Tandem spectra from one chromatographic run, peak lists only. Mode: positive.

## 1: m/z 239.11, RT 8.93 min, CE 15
76.03: 101
81.01: 258
100.98: 106
117.08: 207
120.01: 178
124.02: 154
137.05: 999
139.05: 150
150.05: 174
153.08: 117
156.65: 103
158.99: 121
164.96: 291
179.05: 94
179.05: 111
179.12: 167
181.05: 234
182.11: 99
192.99: 220
193.06: 101
195.04: 134
196.04: 170
196.05: 82
197.02: 224
197.04: 557
197.10: 136
198.05: 181
239.23: 154

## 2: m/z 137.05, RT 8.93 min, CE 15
75.03: 139
77.01: 75
91.06: 156
93.08: 205
98.97: 156
106.12: 47
107.58: 34
111.04: 83
116.26: 115
119.01: 148
119.04: 173
122.03: 43
124.03: 291
126.02: 79
137.05: 999

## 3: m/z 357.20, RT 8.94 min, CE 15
75.03: 181
104.99: 40
119.01: 398
119.09: 107
121.02: 172
135.07: 169
137.02: 106
179.05: 999
180.04: 41
180.05: 177
181.05: 98
195.04: 188
195.05: 477
196.04: 153
197.06: 191
198.04: 44
213.06: 82
219.08: 104
237.09: 168
255.09: 82

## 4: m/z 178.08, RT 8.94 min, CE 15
77.01: 56
119.04: 41
137.05: 999
138.05: 135
139.05: 46

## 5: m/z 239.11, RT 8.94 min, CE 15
77.04: 83
119.04: 90
120.01: 95
121.02: 86
135.00: 80
135.03: 99
137.05: 616
138.05: 277
138.84: 999
139.75: 93
165.01: 132
177.03: 70
179.05: 444
188.83: 73
195.04: 96
195.09: 75
195.98: 80
196.05: 176
197.02: 136
197.04: 456
198.05: 69
198.97: 96
212.99: 95
214.07: 78
215.97: 122
222.65: 99
223.99: 84
239.27: 93

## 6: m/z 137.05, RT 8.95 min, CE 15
50.35: 417
51.25: 775
52.46: 596
52.53: 305
55.04: 282
62.82: 273
66.84: 466
69.68: 260
75.03: 291
75.85: 569
78.79: 452
79.51: 309
83.06: 242
84.21: 659
98.97: 287
99.12: 408
101.55: 493
102.05: 278
104.00: 273
104.39: 667
104.95: 246
107.93: 452
111.88: 385
111.89: 206
113.16: 367
115.12: 999
119.55: 408
131.76: 627

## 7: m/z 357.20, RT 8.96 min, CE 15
91.06: 52
119.01: 490
119.10: 137
121.02: 121
135.07: 85
159.08: 41
179.05: 999
180.05: 201
195.04: 517
196.05: 126
197.06: 169
197.06: 65
219.08: 80
221.10: 53
237.10: 48
247.03: 48
255.09: 115
255.79: 42
290.58: 63

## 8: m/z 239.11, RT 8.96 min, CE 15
77.01: 428
78.03: 155
92.06: 212
114.96: 334
118.96: 178
135.00: 245
135.04: 191
137.05: 782
138.02: 173
138.05: 199
138.16: 150
139.07: 158
139.28: 184
143.06: 178
147.64: 148
151.07: 229
153.07: 227
179.05: 247
182.96: 184
189.91: 999
193.00: 597
195.04: 260
197.04: 265
197.05: 466
198.04: 161
199.05: 145
215.05: 217
229.56: 176

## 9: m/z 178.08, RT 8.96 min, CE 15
77.01: 51
91.06: 45
137.05: 999
138.05: 137

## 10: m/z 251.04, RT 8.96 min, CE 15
107.97: 145
119.01: 303
126.94: 129
134.11: 90
135.00: 105
135.00: 151
137.05: 113
143.99: 92
144.95: 139
159.07: 147
165.08: 105
177.03: 91
179.05: 148
179.95: 321
192.99: 999
193.00: 248
193.06: 117
193.07: 121
194.00: 233
194.97: 326
194.98: 229
195.04: 694
195.08: 127
196.96: 107
213.06: 98
213.09: 99
220.41: 137
251.19: 126

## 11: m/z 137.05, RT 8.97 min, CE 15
59.06: 122
65.04: 52
77.52: 49
78.01: 52
85.00: 164
98.97: 143
99.32: 105
99.97: 105
119.04: 205
124.03: 167
137.05: 999

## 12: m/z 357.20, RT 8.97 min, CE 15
75.03: 42
119.01: 261
119.09: 55
121.02: 85
135.07: 45
137.02: 46
179.05: 999
180.05: 92
181.04: 64
195.04: 490
196.05: 98
197.06: 109
219.08: 119
219.09: 43
221.10: 41
237.09: 82
237.10: 71
255.08: 150

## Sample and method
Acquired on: Waters SYNAPT G2-S
